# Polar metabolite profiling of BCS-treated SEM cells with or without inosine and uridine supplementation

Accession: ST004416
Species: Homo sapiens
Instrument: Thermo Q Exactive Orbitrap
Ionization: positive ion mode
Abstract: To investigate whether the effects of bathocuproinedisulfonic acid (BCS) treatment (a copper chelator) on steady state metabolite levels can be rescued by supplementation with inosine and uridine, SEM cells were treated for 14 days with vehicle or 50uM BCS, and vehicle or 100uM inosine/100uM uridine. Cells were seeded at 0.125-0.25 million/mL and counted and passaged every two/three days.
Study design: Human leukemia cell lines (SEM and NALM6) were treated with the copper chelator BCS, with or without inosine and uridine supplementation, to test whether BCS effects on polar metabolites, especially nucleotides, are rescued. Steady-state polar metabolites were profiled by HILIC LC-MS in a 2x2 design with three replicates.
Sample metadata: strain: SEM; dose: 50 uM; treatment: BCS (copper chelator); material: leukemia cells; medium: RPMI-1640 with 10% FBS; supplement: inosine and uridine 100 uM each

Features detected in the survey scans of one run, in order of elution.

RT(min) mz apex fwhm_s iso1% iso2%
12.66 490.971 7.2e4 19 - -
12.66 562.993 5.9e4 37 - -
12.68 144.102 2.7e5 25 - -
12.70 161.128 6.0e5 25 7 -
12.70 331.029 1.9e5 19 - -
12.70 386.995 1.1e5 19 - -
12.72 371.021 6.5e5 18 14 -
12.74 393.003 1.3e5 18 - -
12.74 348.056 5.0e4 18 - -
12.76 249.108 1.1e5 16 - -
12.76 231.097 7.8e4 10 - -
12.76 356.082 7.2e4 35 - -
12.76 621.066 5.7e4 37 - -
12.76 203.103 4.4e4 7 - -
12.76 189.196 3.9e4 75 - -
12.80 172.982 7.1e4 24 - -
12.80 993.304 6.3e4 36 - -
12.80 706.510 4.4e4 11 - -
12.82 267.083 3.9e4 61 - -
12.90 234.982 9.6e4 18 - -
12.90 828.589 5.3e4 16 - -
12.90 191.164 4.1e4 45 - -
12.94 338.071 7.3e4 19 - -
12.94 343.027 4.8e4 18 - -
12.94 256.964 4.8e4 13 - -
12.94 216.632 4.5e4 12 - -
12.94 158.118 4.2e4 102 - -
12.94 183.965 4.2e4 25 - -
12.98 188.176 4.8e5 132 - -
12.98 118.079 4.3e5 130 - -
12.98 164.085 1.9e5 119 - -
12.98 988.527 6.5e4 23 - -
12.98 377.011 4.0e4 25 - -
13.02 180.175 4.2e4 54 - -
13.04 621.818 5.5e4 27 - -
13.04 712.219 5.2e4 16 - -
13.06 339.055 1.7e5 16 - -
13.08 347.071 3.8e5 16 16 -
13.08 366.040 2.8e5 14 - -
13.08 779.608 8.6e4 8 - -
13.10 304.066 6.7e5 12 14 -
13.10 246.181 3.2e5 23 12 -
13.10 276.071 2.0e5 12 - -
13.10 286.055 1.8e5 12 - -
13.10 464.007 1.7e5 13 - -
13.10 194.045 1.3e5 14 - -
13.10 828.088 1.2e5 20 - -
13.10 828.256 1.2e5 14 - -
13.10 212.055 1.0e5 14 - -
13.10 258.060 9.9e4 13 - -
13.10 388.022 8.8e4 13 - -
13.10 425.139 6.3e4 13 - -
13.10 385.072 4.5e4 13 - -
13.10 176.055 4.3e4 42 - -
13.10 240.050 4.2e4 16 - -
13.10 382.014 4.1e4 11 - -
13.12 665.128 6.1e5 10 24 8
13.12 621.317 1.9e5 19 - -
13.12 621.442 1.8e5 18 - -
13.12 380.129 1.8e5 12 - -
13.12 369.053 8.5e4 14 - -
13.12 779.335 6.8e4 11 - -
13.12 441.134 5.6e4 11 - -
13.12 463.071 4.4e4 11 - -
13.14 166.071 7.3e5 5 - -
13.14 147.076 7.2e5 6 - -
13.14 249.108 5.7e5 6 - -
13.14 185.092 4.7e5 6 - -
13.14 231.097 3.4e5 7 - -
13.14 367.134 1.1e5 13 - -
13.14 258.110 1.0e5 7 - -
13.14 171.076 8.2e4 10 - -
13.14 714.474 6.9e4 7 - -
13.14 752.513 4.4e4 73 - -
13.16 119.085 1.8e5 52 - -
13.16 555.146 1.6e5 12 - -
13.16 779.791 8.1e4 16 - -
13.16 118.090 5.1e4 27 - -
13.20 189.179 5.6e4 131 - -
13.23 714.725 1.2e5 28 - -
13.23 419.081 9.9e4 68 - -
13.23 828.590 5.2e4 22 - -
13.25 779.517 9.1e4 14 - -
13.25 715.058 6.1e4 33 - -
13.25 367.093 5.3e4 175 - -
13.25 857.569 5.1e4 11 - -
13.27 214.032 6.6e4 64 - -
13.27 614.482 3.9e4 60 - -
13.27 183.965 3.8e4 7 - -
13.29 659.747 7.2e4 8 - -
13.31 459.074 5.3e4 64 - -
13.33 714.642 1.7e5 19 - -
13.33 779.426 7.3e4 35 - -
13.33 266.172 6.9e4 80 - -
13.37 129.102 1.0e5 30 - -
13.39 714.558 1.3e5 21 - -
13.39 90.095 1.0e5 23 - -
13.39 169.094 6.3e4 22 - -
13.39 152.071 4.2e4 126 - -
13.41 154.124 1.9e5 23 - -
